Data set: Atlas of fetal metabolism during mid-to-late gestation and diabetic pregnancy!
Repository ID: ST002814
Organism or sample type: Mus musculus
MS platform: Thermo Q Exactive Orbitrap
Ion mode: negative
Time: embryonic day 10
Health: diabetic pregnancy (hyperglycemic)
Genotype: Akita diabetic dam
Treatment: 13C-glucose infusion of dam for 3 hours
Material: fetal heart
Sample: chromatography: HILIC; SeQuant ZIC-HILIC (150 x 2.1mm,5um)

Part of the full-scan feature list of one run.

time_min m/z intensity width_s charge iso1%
18.72 750.7067 5.4e5 19 - -
18.78 100.9842 3.9e7 29 - -
18.78 432.8145 4.3e6 26 1 5
18.78 472.8069 1.7e6 23 1 6
18.78 538.7784 1.3e6 23 - -
18.78 293.8980 1.0e6 29 - -
18.78 516.7964 8.3e5 23 - -
18.78 424.8278 7.2e5 23 1 30
18.78 371.8457 5.7e5 19 1 17
18.84 204.9122 3.1e7 33 1 2
18.84 326.8506 5.2e6 26 1 3
18.84 366.8430 3.9e6 26 1 4
18.84 187.9332 1.5e6 33 - -
18.84 178.9328 1.3e6 33 - -
18.84 222.9229 9.2e5 33 - -
18.84 146.9849 8.8e5 36 - -
18.84 212.9570 8.3e5 33 - -
18.84 253.9055 7.8e5 29 - -
18.84 388.8510 6.3e5 26 - -
18.84 410.8328 6.3e5 29 - -
18.84 554.7522 6.0e5 23 - -
18.84 488.7808 5.4e5 23 - -
18.89 138.9401 1.8e7 36 1 1
18.89 182.9302 1.1e7 32 1 3
18.89 260.8791 5.6e6 29 1 2
18.89 160.9481 4.6e6 57 1 2
18.89 200.9408 3.5e6 36 1 2
18.89 72.9683 3.1e6 50 - -
18.89 156.9507 2.2e6 36 - -
18.89 304.8688 1.7e6 26 - -
18.89 448.7885 1.2e6 26 1 6
18.89 382.8170 9.2e5 23 - -
18.94 116.9582 1.3e7 50 1 1
18.94 220.8863 7.1e6 29 1 2
18.94 198.9042 1.7e6 36 - -
18.94 139.9741 1.3e6 46 - -
18.94 342.8244 1.1e6 23 - -
18.94 276.8530 6.7e5 26 - -
18.94 236.8603 5.4e5 33 - -
19.00 95.9843 1.1e6 50 - -
19.00 154.9140 9.8e5 36 - -
19.27 166.0530 7.6e5 33 - -
19.74 166.0531 9.8e5 29 - -
20.28 166.0531 1.2e6 32 - -
22.22 94.9916 5.3e5 201 - -
22.84 283.2636 1.8e6 26 1 20
23.96 135.9437 7.0e5 129 1 3
25.34 169.0969 7.2e5 143 - -
